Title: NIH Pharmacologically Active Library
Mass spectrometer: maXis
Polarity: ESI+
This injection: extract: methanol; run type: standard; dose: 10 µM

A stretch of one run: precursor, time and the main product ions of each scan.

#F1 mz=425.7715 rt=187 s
m/z | rel. int. [%]
367.2558 | 15
311.0666 | 14
304.1998 | 15
298.1893 | 18
297.7015 | 24
287.1100 | 14
285.1776 | 29
284.2115 | 17
231.2679 | 19
203.1119 | 16
202.1021 | 100
195.0624 | 16
185.1371 | 16
184.1309 | 59
145.0454 | 17
143.0908 | 16
123.1148 | 24
99.9060 | 18

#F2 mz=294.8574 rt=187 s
m/z | rel. int. [%]
285.1640 | 19
227.0706 | 20
216.1156 | 39
202.1068 | 100
169.0954 | 18
146.0747 | 23
145.0485 | 54
143.1640 | 18
143.0947 | 47
128.1069 | 21
126.0515 | 37
124.1149 | 19
123.1165 | 38
121.1021 | 18
115.0339 | 40
102.0872 | 19
93.0507 | 21
82.0006 | 19

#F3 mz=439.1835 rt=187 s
m/z | rel. int. [%]
437.2336 | 82
301.0386 | 30
264.1585 | 25
232.0982 | 52
231.0854 | 100
210.1780 | 32
207.9935 | 26
203.1138 | 31
202.1052 | 30
200.1406 | 33
184.1283 | 29
157.0083 | 30
148.9781 | 28
144.9917 | 27
124.1171 | 24
115.0360 | 24
112.9217 | 24
102.0903 | 28

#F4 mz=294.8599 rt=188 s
m/z | rel. int. [%]
228.1401 | 15
228.1150 | 16
203.1166 | 15
202.1033 | 93
184.0986 | 19
165.0395 | 20
146.0451 | 18
145.0495 | 78
144.0967 | 17
144.0640 | 17
143.0933 | 31
128.1114 | 19
123.1154 | 64
121.1014 | 17
102.0912 | 100
101.0303 | 23
99.0385 | 15
64.0651 | 20

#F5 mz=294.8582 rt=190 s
m/z | rel. int. [%]
245.1519 | 11
221.1087 | 12
211.1719 | 12
203.1098 | 34
202.1060 | 82
199.1928 | 13
184.1311 | 14
181.0917 | 12
162.0741 | 22
160.0658 | 13
159.0666 | 39
145.0486 | 100
143.0903 | 27
123.1164 | 54
103.0902 | 14
102.0896 | 28
101.0213 | 12
99.0434 | 42

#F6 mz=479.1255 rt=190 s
m/z | rel. int. [%]
301.0320 | 36
300.0311 | 17
299.0330 | 100
292.0431 | 22
291.0367 | 39
290.0387 | 22
289.0382 | 77
283.0136 | 11
281.8696 | 10
274.0285 | 10
273.1824 | 10
273.0264 | 22
271.0291 | 41
249.0912 | 12
228.2059 | 12
217.1283 | 12
173.0825 | 13
151.0846 | 13

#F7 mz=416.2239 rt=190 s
m/z | rel. int. [%]
231.0410 | 11
218.0414 | 11
217.1223 | 24
216.1205 | 100
214.0324 | 23
210.1081 | 20
209.1079 | 38
202.1049 | 25
198.0596 | 10
164.9399 | 11
159.0652 | 24
145.0733 | 9
145.0453 | 19
123.1156 | 22
115.0361 | 16
108.9409 | 10
102.1013 | 11
99.0433 | 27

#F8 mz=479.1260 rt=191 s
m/z | rel. int. [%]
479.1226 | 16
352.4110 | 19
324.0014 | 23
304.0439 | 19
301.0314 | 44
300.0320 | 22
299.0320 | 96
298.0453 | 20
291.0375 | 32
290.0436 | 32
289.0383 | 99
271.0314 | 100
266.7531 | 17
255.9484 | 16
208.0998 | 18
198.9964 | 20
193.0690 | 20
162.9470 | 23

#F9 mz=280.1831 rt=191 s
m/z | rel. int. [%]
278.1594 | 39
258.1663 | 36
239.9413 | 5
231.9102 | 51
221.8701 | 41
202.1028 | 42
174.9916 | 44
174.0450 | 43
173.0433 | 51
162.0944 | 34
160.1163 | 31
146.0459 | 34
143.0618 | 48
123.1163 | 100
102.0884 | 51
101.9477 | 31
99.0488 | 53
93.0699 | 46

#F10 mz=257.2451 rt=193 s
m/z | rel. int. [%]
227.1309 | 43
218.9389 | 53
216.9262 | 28
203.0971 | 46
197.1281 | 32
194.9237 | 59
191.9671 | 71
180.0782 | 43
173.0513 | 32
172.1099 | 100
172.0838 | 49
171.1009 | 57
160.9587 | 24
128.1026 | 35
114.0095 | 53
103.0985 | 43
72.0402 | 40

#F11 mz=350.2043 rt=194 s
m/z | rel. int. [%]
284.1937 | 25
243.1461 | 25
228.1251 | 32
217.1225 | 23
216.1243 | 38
202.1422 | 22
202.1071 | 100
162.0729 | 27
159.0609 | 48
145.0478 | 87
143.0912 | 82
123.1149 | 35
116.0689 | 36
102.0904 | 48
98.9712 | 21
85.8977 | 24
82.0565 | 20
60.9619 | 22

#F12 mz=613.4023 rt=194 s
m/z | rel. int. [%]
613.4084 | 60
535.9368 | 29
500.2998 | 29
399.3035 | 32
353.0129 | 32
324.2164 | 30
322.9382 | 41
316.1956 | 38
299.2068 | 32
298.1976 | 49
219.0537 | 29
204.8936 | 32
198.1829 | 35
154.0941 | 29
142.1201 | 32
117.1141 | 39
116.1060 | 100
101.8733 | 27

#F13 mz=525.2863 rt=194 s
m/z | rel. int. [%]
525.2881 | 100
486.3128 | 19
461.8763 | 18
439.0992 | 27
433.9301 | 17
417.0768 | 22
366.8672 | 17
334.7186 | 25
278.9102 | 19
277.9238 | 20
248.8056 | 20
227.0438 | 18
216.8909 | 16
185.0804 | 18
131.0000 | 26
128.1002 | 19
111.0975 | 27
102.0904 | 22

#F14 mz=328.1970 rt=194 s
m/z | rel. int. [%]
242.8978 | 14
231.0441 | 17
216.1207 | 57
215.8895 | 13
211.0910 | 12
203.1081 | 15
202.1040 | 100
170.0791 | 15
162.0716 | 16
159.0616 | 14
145.0485 | 62
143.0883 | 33
123.1181 | 50
116.0417 | 13
115.0414 | 29
102.0915 | 14
100.0414 | 16
93.0699 | 14

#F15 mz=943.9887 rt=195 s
m/z | rel. int. [%]
943.9760 | 100
922.0111 | 50
853.6020 | 41
822.7910 | 43
766.0817 | 44
759.6771 | 45
736.7025 | 62
719.7725 | 49
694.7255 | 38
643.8240 | 44
599.1046 | 39
556.8068 | 53
484.7733 | 36
474.9804 | 44
378.4437 | 42
314.9721 | 43
305.2111 | 43
304.3250 | 38

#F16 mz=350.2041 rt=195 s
m/z | rel. int. [%]
324.2557 | 30
222.1103 | 32
218.9476 | 25
216.1264 | 39
213.0387 | 33
203.1054 | 31
202.1733 | 27
202.1055 | 100
198.9486 | 33
184.0663 | 30
168.0346 | 34
145.0507 | 63
128.1070 | 35
123.1159 | 34
119.9572 | 44
105.9432 | 25
102.0864 | 34
99.0429 | 38

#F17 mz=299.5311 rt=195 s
m/z | rel. int. [%]
227.0588 | 40
225.8636 | 43
216.1275 | 92
203.1111 | 43
202.1066 | 77
198.1829 | 38
145.0499 | 67
142.1253 | 64
137.0950 | 43
131.9609 | 37
123.1189 | 70
118.9717 | 39
117.1099 | 37
116.1066 | 58
115.0339 | 53
101.0213 | 42
99.0452 | 100
45.0677 | 35

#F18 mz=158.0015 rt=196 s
m/z | rel. int. [%]
156.0845 | 100
143.0713 | 40
142.0707 | 38
133.9737 | 45
118.9608 | 36
89.9493 | 63

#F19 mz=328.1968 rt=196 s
m/z | rel. int. [%]
325.2170 | 21
324.2209 | 25
263.9000 | 27
246.8847 | 26
245.1551 | 23
216.1240 | 23
215.8866 | 24
203.1150 | 43
202.1062 | 100
187.1005 | 21
150.0052 | 27
145.0485 | 42
143.1236 | 23
143.0915 | 23
126.0539 | 25
124.1172 | 24
123.1145 | 68
102.0949 | 29

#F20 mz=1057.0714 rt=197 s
m/z | rel. int. [%]
1013.0396 | 16
962.4551 | 14
952.0968 | 16
945.0012 | 27
943.9990 | 65
942.8578 | 16
920.5912 | 21
881.0048 | 14
874.5710 | 21
772.8174 | 17
708.9836 | 15
514.0426 | 20
454.9086 | 18
434.9215 | 23
240.0522 | 16
157.0882 | 16
136.0722 | 100
116.0717 | 22

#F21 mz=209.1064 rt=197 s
m/z | rel. int. [%]
209.1039 | 100
207.0889 | 26
206.0862 | 16
194.0797 | 20
183.8045 | 14
183.0281 | 12
181.0918 | 15
168.0759 | 13
160.1011 | 18
156.0770 | 13
152.0427 | 15
141.0701 | 13
137.0553 | 16
134.9893 | 14
115.0505 | 13
108.9326 | 16
86.0933 | 16
83.0367 | 14

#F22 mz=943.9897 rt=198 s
m/z | rel. int. [%]
943.9949 | 100
874.6177 | 35
797.4000 | 38
797.0460 | 30
781.7178 | 39
696.7147 | 42
693.6761 | 36
631.8898 | 36
597.0257 | 43
582.6880 | 29
565.7328 | 31
525.7694 | 32
511.1447 | 29
424.1384 | 30
386.0746 | 48
216.1204 | 42
154.0840 | 46
135.0124 | 50

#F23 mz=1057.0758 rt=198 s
m/z | rel. int. [%]
943.9845 | 100
937.7365 | 38
898.6500 | 34
888.1436 | 21
880.1301 | 26
852.8630 | 19
721.2038 | 21
716.7740 | 26
710.8129 | 23
697.6870 | 25
655.9557 | 17
643.7327 | 23
623.5966 | 23
577.8837 | 31
511.7524 | 21
467.3803 | 23
301.1974 | 25
136.0740 | 57

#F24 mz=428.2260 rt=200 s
m/z | rel. int. [%]
356.7132 | 31
346.1366 | 100
307.1263 | 31
286.1731 | 33
284.8514 | 40
260.8948 | 30
257.0607 | 37
236.2678 | 31
236.1301 | 31
216.1240 | 40
203.1081 | 32
202.1039 | 33
201.7714 | 41
189.0794 | 44
159.0613 | 28
145.0435 | 41
115.0659 | 28
102.0883 | 38

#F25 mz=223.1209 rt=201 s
m/z | rel. int. [%]
223.1201 | 100
221.1034 | 11
221.0228 | 13
208.1026 | 21
206.0833 | 22
199.0271 | 12
192.0683 | 14
182.0760 | 10
181.0863 | 10
180.0789 | 10
165.0676 | 12
161.9093 | 10
152.0598 | 13
143.0640 | 10
134.9522 | 12
117.0709 | 12
106.0353 | 13
99.9139 | 13

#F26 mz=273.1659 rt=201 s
m/z | rel. int. [%]
271.1769 | 100
230.0677 | 41
216.9435 | 56
212.9776 | 39
198.1278 | 53
198.0959 | 48
185.1216 | 57
184.1067 | 49
183.1061 | 47
183.0226 | 42
170.1049 | 38
156.0769 | 40
154.0618 | 40
144.9630 | 41
140.1012 | 38
123.1168 | 43
121.0299 | 38
72.0148 | 56

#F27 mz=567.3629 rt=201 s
m/z | rel. int. [%]
567.3617 | 100
485.2865 | 70
371.9164 | 26
367.2481 | 36
365.0962 | 27
323.2277 | 29
286.1855 | 55
285.1772 | 51
284.1851 | 51
249.0974 | 33
245.1467 | 55
198.1239 | 25
184.1796 | 24
152.9422 | 41
138.0404 | 29
126.0538 | 27
123.1138 | 44
102.0903 | 27

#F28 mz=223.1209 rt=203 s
m/z | rel. int. [%]
223.1204 | 100
221.1116 | 57
214.0912 | 38
208.0998 | 28
197.0496 | 38
195.0931 | 32
192.0635 | 34
184.0527 | 25
156.9744 | 43
146.0651 | 35
142.9950 | 31
125.8930 | 34
114.0583 | 43
106.0415 | 37
105.0314 | 30
104.9549 | 25
93.0757 | 27

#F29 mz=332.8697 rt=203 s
m/z | rel. int. [%]
318.2090 | 21
298.2032 | 27
245.1500 | 27
226.9627 | 22
216.1217 | 100
202.1066 | 32
170.0920 | 23
159.0645 | 41
156.1043 | 24
145.0517 | 41
143.0933 | 58
132.9275 | 21
123.1157 | 23
120.0749 | 23
101.0232 | 20
99.0414 | 39
95.0825 | 20
57.0588 | 23

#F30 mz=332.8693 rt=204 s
m/z | rel. int. [%]
324.2162 | 26
301.9199 | 27
238.8817 | 25
228.1242 | 32
216.1212 | 26
205.1187 | 24
202.1086 | 100
184.0933 | 26
160.0683 | 34
159.0588 | 29
145.0460 | 26
144.0944 | 27
143.0925 | 24
123.1134 | 90
115.0339 | 30
101.9456 | 33
101.0212 | 26
99.0365 | 36

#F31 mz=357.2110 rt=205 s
m/z | rel. int. [%]
324.2185 | 39
308.9989 | 26
299.1972 | 27
216.1234 | 64
203.1138 | 26
202.1072 | 58
185.1154 | 27
184.1688 | 25
184.1353 | 26
168.0706 | 27
160.0708 | 32
159.0617 | 100
156.0968 | 52
123.1158 | 77
119.0889 | 28
115.0403 | 48
102.0915 | 40
99.0415 | 42

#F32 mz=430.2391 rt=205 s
m/z | rel. int. [%]
314.8483 | 14
242.1258 | 15
229.1689 | 15
217.1291 | 17
217.1127 | 16
216.1197 | 100
198.8754 | 13
196.8065 | 17
184.1310 | 14
160.0632 | 15
159.0636 | 50
144.0728 | 15
124.1149 | 14
123.1158 | 27
115.0411 | 50
102.0947 | 18
99.0444 | 19
64.0491 | 16

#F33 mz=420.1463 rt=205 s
m/z | rel. int. [%]
420.1489 | 100
411.1023 | 31
339.8835 | 30
328.8450 | 26
316.8398 | 25
273.0365 | 25
247.0127 | 26
233.9946 | 34
232.0949 | 33
231.9999 | 39
214.0370 | 43
201.9751 | 33
190.0331 | 26
181.0783 | 28
171.1487 | 62
169.1302 | 25
129.1013 | 28
108.0886 | 30

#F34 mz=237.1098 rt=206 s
m/z | rel. int. [%]
237.1130 | 20
222.1121 | 44
196.0617 | 19
195.0617 | 100
186.9616 | 19
182.0868 | 25
181.0854 | 39
180.0417 | 25
173.0589 | 23
163.0816 | 21
152.1286 | 20
152.0439 | 56
150.0661 | 22
147.0436 | 22
137.0195 | 30
133.0606 | 21
122.0371 | 33
116.0609 | 20

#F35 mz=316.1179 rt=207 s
m/z | rel. int. [%]
295.9663 | 42
289.1778 | 41
274.0258 | 61
272.0042 | 67
261.0589 | 52
193.0850 | 50
192.0762 | 100
184.1176 | 37
167.0727 | 63
165.0641 | 37
159.0634 | 59
154.0100 | 37
143.0911 | 47
139.1323 | 49
123.0727 | 37
121.0715 | 42
115.0361 | 36
107.0482 | 38

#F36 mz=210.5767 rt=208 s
m/z | rel. int. [%]
202.0034 | 21
197.0289 | 100
196.0209 | 51
188.9755 | 21
188.0263 | 39
187.0378 | 21
178.0633 | 28
168.0789 | 27
154.0621 | 20
153.0584 | 52
152.0893 | 23
152.0520 | 38
133.9437 | 21
128.0396 | 22
112.0836 | 22
98.0968 | 38
80.9209 | 21
62.0765 | 21

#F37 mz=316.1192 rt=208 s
m/z | rel. int. [%]
316.1227 | 100
296.9259 | 47
284.1968 | 37
274.0120 | 37
262.0573 | 38
261.0633 | 40
260.0607 | 98
245.1457 | 40
244.9868 | 37
239.1094 | 37
202.1137 | 50
199.9999 | 38
193.0869 | 66
183.9342 | 47
163.1096 | 40
146.0506 | 43
145.0479 | 37
137.0530 | 42

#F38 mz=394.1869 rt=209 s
m/z | rel. int. [%]
394.1845 | 24
327.2409 | 14
324.2198 | 18
316.1070 | 16
309.3699 | 21
267.1659 | 16
242.9970 | 30
202.0995 | 25
188.0818 | 15
187.0864 | 100
159.0978 | 18
159.0024 | 29
149.0292 | 15
120.0531 | 23
119.0586 | 49
117.0666 | 24
116.9654 | 27
113.0233 | 20

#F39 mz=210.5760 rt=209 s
m/z | rel. int. [%]
207.0921 | 73
198.0151 | 38
197.0270 | 73
196.0219 | 62
188.0287 | 100
180.0773 | 57
179.0770 | 72
167.0915 | 38
162.0101 | 100
153.0538 | 65
149.0365 | 51
146.0090 | 41
141.9829 | 44
139.1229 | 40
129.0978 | 40
125.1104 | 37
101.8894 | 38
99.0900 | 64

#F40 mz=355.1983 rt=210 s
m/z | rel. int. [%]
355.1998 | 27
337.1939 | 29
280.1381 | 30
275.0840 | 22
260.1176 | 19
249.1283 | 18
227.9204 | 19
224.1347 | 32
212.1250 | 40
194.1037 | 22
177.9476 | 18
170.0869 | 20
157.0907 | 18
151.0210 | 18
144.0793 | 100
142.0660 | 21
117.0732 | 20
102.0924 | 22

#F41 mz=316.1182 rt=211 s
m/z | rel. int. [%]
311.3794 | 20
274.0206 | 100
272.0082 | 17
258.0384 | 16
230.0558 | 16
198.9626 | 16
196.0841 | 17
194.0964 | 20
188.0082 | 17
180.0838 | 17
176.9348 | 23
176.1232 | 18
167.0689 | 16
156.0131 | 16
128.1092 | 16
123.1147 | 31
118.0638 | 16
105.0722 | 17

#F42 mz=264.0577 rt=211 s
m/z | rel. int. [%]
223.1200 | 17
202.1138 | 19
200.2027 | 16
198.9598 | 22
192.0360 | 22
187.1250 | 15
185.1048 | 20
172.9936 | 19
172.1098 | 17
154.0372 | 19
142.1232 | 20
134.9408 | 15
127.0116 | 25
126.0159 | 17
125.1193 | 19
125.0155 | 100
116.1060 | 18
102.0864 | 19

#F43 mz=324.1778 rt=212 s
m/z | rel. int. [%]
277.0233 | 43
247.2350 | 23
237.1089 | 100
200.8311 | 25
196.1091 | 22
195.1074 | 26
195.0638 | 66
192.0773 | 30
191.0667 | 56
181.0810 | 46
180.0396 | 22
161.0898 | 26
151.0650 | 20
136.0551 | 24
117.0580 | 21
107.0462 | 23
104.0566 | 28
94.9961 | 20

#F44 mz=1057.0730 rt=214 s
m/z | rel. int. [%]
1017.5419 | 16
944.9862 | 29
943.9905 | 100
943.8475 | 20
899.4197 | 20
857.0183 | 19
822.2994 | 22
815.9818 | 17
779.7101 | 16
668.7053 | 15
645.0817 | 24
478.6657 | 18
453.1483 | 19
408.7851 | 15
137.0716 | 24
136.0876 | 32
136.0697 | 66
114.1029 | 18

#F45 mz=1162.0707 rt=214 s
m/z | rel. int. [%]
944.9937 | 16
943.9955 | 13
878.4539 | 10
779.7101 | 10
665.1586 | 10
644.6370 | 10
558.8231 | 10
298.1927 | 12
288.9375 | 13
273.0211 | 10
246.1064 | 12
242.0668 | 10
241.0676 | 100
240.0860 | 10
239.0890 | 12
238.1285 | 13
181.0463 | 18
152.9865 | 11

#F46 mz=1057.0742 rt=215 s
m/z | rel. int. [%]
988.7648 | 15
946.1181 | 17
945.0007 | 13
943.9960 | 100
827.8914 | 17
812.1262 | 12
762.6862 | 14
754.7038 | 14
629.8404 | 15
596.0238 | 13
480.9505 | 18
436.9953 | 13
277.1875 | 18
194.9986 | 14
158.9547 | 22
137.0763 | 24
136.0727 | 15
122.8851 | 19

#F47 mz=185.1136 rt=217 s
m/z | rel. int. [%]
174.9810 | 25
169.0734 | 32
152.9645 | 42
122.9822 | 18
116.9762 | 26
115.0553 | 40
109.9884 | 27
98.9833 | 100

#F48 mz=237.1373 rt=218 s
m/z | rel. int. [%]
235.1250 | 18
223.1110 | 100
223.0129 | 31
222.1164 | 76
221.1057 | 38
210.0944 | 12
208.1003 | 28
207.0953 | 75
196.1119 | 37
195.0986 | 32
190.9342 | 33
177.0698 | 35
167.9262 | 34
166.9552 | 45
163.0841 | 24
154.1014 | 45
147.0385 | 39
99.9180 | 33

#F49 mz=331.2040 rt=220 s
m/z | rel. int. [%]
266.2005 | 51
230.9441 | 53
229.9953 | 44
225.1372 | 58
213.1082 | 62
163.1375 | 44
159.0701 | 51
156.8886 | 36
153.0112 | 85
124.1171 | 62
123.1163 | 100
103.0883 | 53
65.0791 | 47

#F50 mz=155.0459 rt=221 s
m/z | rel. int. [%]
152.9470 | 28
126.0050 | 18
100.0034 | 30
98.9980 | 100

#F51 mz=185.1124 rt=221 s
m/z | rel. int. [%]
158.0874 | 23
130.9497 | 30
120.9510 | 31
115.9600 | 12
101.9515 | 100
100.9311 | 28
98.9820 | 69

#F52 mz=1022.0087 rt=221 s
m/z | rel. int. [%]
1018.4874 | 36
944.9780 | 30
943.9972 | 100
886.1686 | 24
848.5953 | 22
846.6251 | 34
783.4990 | 27
721.6951 | 28
721.4224 | 26
717.6636 | 24
715.7614 | 41
672.7565 | 23
635.7076 | 25
624.7597 | 25
612.7091 | 28
339.1900 | 27
319.2569 | 29
287.7914 | 25

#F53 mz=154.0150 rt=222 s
m/z | rel. int. [%]
154.0131 | 54
134.9383 | 30
133.0100 | 19
126.0091 | 28
123.0417 | 27
119.0476 | 24
116.9266 | 29
100.9968 | 29
100.0055 | 31
98.9991 | 100
70.9126 | 22

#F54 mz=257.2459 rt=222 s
m/z | rel. int. [%]
227.0495 | 47
222.1368 | 50
211.1186 | 41
210.1267 | 58
203.0967 | 38
186.0916 | 51
185.1208 | 41
183.1060 | 58
172.8730 | 39
167.9957 | 56
158.0950 | 100
149.1773 | 50
145.1019 | 53
132.0728 | 41
131.1708 | 49
112.9555 | 46
110.0906 | 46
102.0903 | 50

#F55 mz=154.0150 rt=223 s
m/z | rel. int. [%]
154.0160 | 100
126.9987 | 35
126.0092 | 40
124.9969 | 18
105.9698 | 46
100.9952 | 40
98.9974 | 31

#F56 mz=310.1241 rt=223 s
m/z | rel. int. [%]
310.1202 | 100
289.9637 | 46
237.0684 | 54
235.0427 | 44
234.1038 | 52
223.0486 | 58
213.0296 | 44
209.1118 | 45
208.0855 | 44
205.0996 | 50
197.0441 | 60
195.0661 | 44
191.9863 | 57
190.0780 | 44
184.0305 | 58
123.8468 | 52
98.0210 | 48
96.0828 | 65

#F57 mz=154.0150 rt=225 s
m/z | rel. int. [%]
154.0133 | 59
137.9072 | 26
126.0114 | 26
100.9921 | 36
99.0465 | 9
98.9984 | 100
97.9886 | 41
90.0305 | 21

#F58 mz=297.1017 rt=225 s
m/z | rel. int. [%]
271.1105 | 71
254.9177 | 53
241.0833 | 78
236.1456 | 57
235.1238 | 100
210.1277 | 53
202.1064 | 66
182.0734 | 63
167.0710 | 53
166.0683 | 85
159.0152 | 66
145.0502 | 79
143.0855 | 61
140.9247 | 64
139.0550 | 98
128.1070 | 58
123.1235 | 55
59.0791 | 63

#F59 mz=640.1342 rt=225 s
m/z | rel. int. [%]
475.3878 | 41
463.1174 | 48
449.7737 | 36
438.1528 | 48
437.0536 | 40
403.8904 | 41
403.1313 | 44
402.1198 | 100
401.1277 | 42
401.1174 | 48
399.1289 | 36
399.0990 | 54
398.1190 | 35
376.6684 | 44
370.8345 | 35
345.1439 | 40
341.0589 | 36
182.0224 | 38

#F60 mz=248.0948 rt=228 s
m/z | rel. int. [%]
242.0687 | 95
227.0827 | 69
225.0686 | 88
223.0680 | 100
213.0561 | 65
206.0833 | 54
202.8161 | 60
188.0925 | 61
186.0127 | 60
182.0389 | 55
170.0191 | 60
167.0529 | 62
148.1533 | 58
141.0452 | 77
138.0295 | 70
137.0226 | 61
118.0313 | 55
111.0282 | 57

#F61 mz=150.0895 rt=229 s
m/z | rel. int. [%]
134.0958 | 45
134.0083 | 46
117.0538 | 50
115.9988 | 12
107.0740 | 38
107.0071 | 12
106.0625 | 100
105.0620 | 46
103.0560 | 53
97.9895 | 33

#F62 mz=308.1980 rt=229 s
m/z | rel. int. [%]
308.1954 | 25
277.1113 | 21
238.1511 | 25
237.1438 | 16
237.1158 | 18
212.1420 | 20
210.1723 | 16
210.1274 | 100
202.1082 | 19
195.1070 | 18
195.0653 | 21
164.1943 | 16
161.0950 | 15
148.0758 | 16
140.1131 | 15
129.9769 | 19
129.0707 | 20
80.0478 | 22

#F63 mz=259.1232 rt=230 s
m/z | rel. int. [%]
259.1236 | 100
256.0981 | 12
246.1161 | 12
245.1078 | 37
243.0995 | 12
236.8711 | 12
231.1016 | 22
230.0921 | 12
225.0507 | 12
220.8100 | 12
217.1137 | 16
209.1204 | 13
202.9551 | 14
193.0938 | 12
176.9083 | 11
159.1029 | 12
155.0691 | 16
129.9927 | 14

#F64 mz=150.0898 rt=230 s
m/z | rel. int. [%]
132.0408 | 27
117.0516 | 35
107.0711 | 45
106.0630 | 100
105.9636 | 26
105.0661 | 30
46.9470 | 28

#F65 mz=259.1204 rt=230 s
m/z | rel. int. [%]
259.1227 | 100
257.1093 | 18
256.0884 | 10
246.1135 | 10
245.1041 | 20
243.0918 | 12
232.0950 | 20
231.0924 | 12
230.1403 | 12
217.8298 | 13
216.9201 | 10
207.0474 | 9
200.1434 | 11
200.1068 | 10
192.9140 | 10
188.0573 | 11
172.9437 | 9
168.0861 | 14

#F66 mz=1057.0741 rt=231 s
m/z | rel. int. [%]
945.1569 | 42
945.0406 | 44
944.0078 | 100
943.9733 | 70
937.6514 | 43
922.0107 | 41
767.2443 | 37
662.2053 | 45
631.6198 | 54
628.2328 | 43
537.9243 | 56
515.8808 | 36
488.7560 | 41
442.9445 | 44
405.8528 | 57
385.4570 | 41
136.0760 | 37
135.0078 | 44

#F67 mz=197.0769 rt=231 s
m/z | rel. int. [%]
194.0880 | 27
174.9678 | 38
158.1076 | 13
156.9784 | 34
156.9585 | 39
144.0920 | 45
139.0502 | 48
138.9657 | 48
138.9476 | 100
122.9447 | 42
109.0323 | 36
48.9621 | 43

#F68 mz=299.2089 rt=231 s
m/z | rel. int. [%]
299.2065 | 100
254.1894 | 31
240.1748 | 38
239.1617 | 20
213.1493 | 18
212.1423 | 36
200.1419 | 23
199.1282 | 19
198.1269 | 47
185.1187 | 29
184.1125 | 69
182.0895 | 19
171.1050 | 33
170.0965 | 18
156.9759 | 32
149.9028 | 18
104.9396 | 19
77.1066 | 26

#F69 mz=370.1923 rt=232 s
m/z | rel. int. [%]
240.0875 | 6
238.0682 | 9
214.0537 | 7
212.0495 | 24
202.1087 | 7
199.0406 | 17
180.0776 | 30
171.1485 | 70
171.0616 | 6
144.1155 | 10
143.1168 | 100
129.0978 | 9
100.0739 | 25
99.0840 | 6
98.0990 | 10
98.0827 | 22
97.0773 | 9
59.0592 | 6

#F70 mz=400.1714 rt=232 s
m/z | rel. int. [%]
382.1619 | 54
328.1178 | 100
310.1165 | 67
309.1098 | 60
296.1024 | 63
295.0971 | 48
283.1039 | 59
281.1186 | 54
279.1041 | 58
273.1230 | 43
251.1197 | 50
250.0896 | 46
228.1216 | 45
222.0419 | 49
212.0839 | 46
190.0742 | 44
161.1353 | 44
100.8972 | 56

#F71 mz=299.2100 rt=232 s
m/z | rel. int. [%]
299.2102 | 100
284.1766 | 26
254.1889 | 52
247.1316 | 28
245.1705 | 26
240.1754 | 33
212.1398 | 89
202.1108 | 34
199.1308 | 25
198.1238 | 52
196.1061 | 28
194.9012 | 29
192.0496 | 28
185.1198 | 67
184.1063 | 30
148.0031 | 32
146.0554 | 32
120.0792 | 28

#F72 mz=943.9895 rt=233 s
m/z | rel. int. [%]
805.6157 | 59
786.6170 | 58
759.3308 | 58
735.1576 | 59
685.7098 | 67
596.7386 | 85
556.8580 | 56
465.8325 | 56
457.3867 | 67
387.0020 | 100
382.1657 | 59
341.9230 | 56
329.9648 | 71
244.9991 | 76
241.0862 | 64
154.0914 | 61
136.0806 | 73
128.9599 | 94

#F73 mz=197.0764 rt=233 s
m/z | rel. int. [%]
185.0961 | 25
180.0779 | 39
179.0723 | 26
174.9703 | 72
165.1929 | 8
156.9584 | 38
152.9570 | 50
138.9820 | 39
138.9520 | 100
136.0737 | 23
106.9946 | 33
93.0660 | 28

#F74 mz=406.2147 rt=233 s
m/z | rel. int. [%]
355.2026 | 98
351.0556 | 51
303.6792 | 48
289.1777 | 71
281.8898 | 53
272.1555 | 100
270.9891 | 55
259.1360 | 49
250.3083 | 68
198.1183 | 56
191.1101 | 50
175.0941 | 53
170.0841 | 48
160.0758 | 49
151.0747 | 58
122.0995 | 66
106.0627 | 47
71.0854 | 48
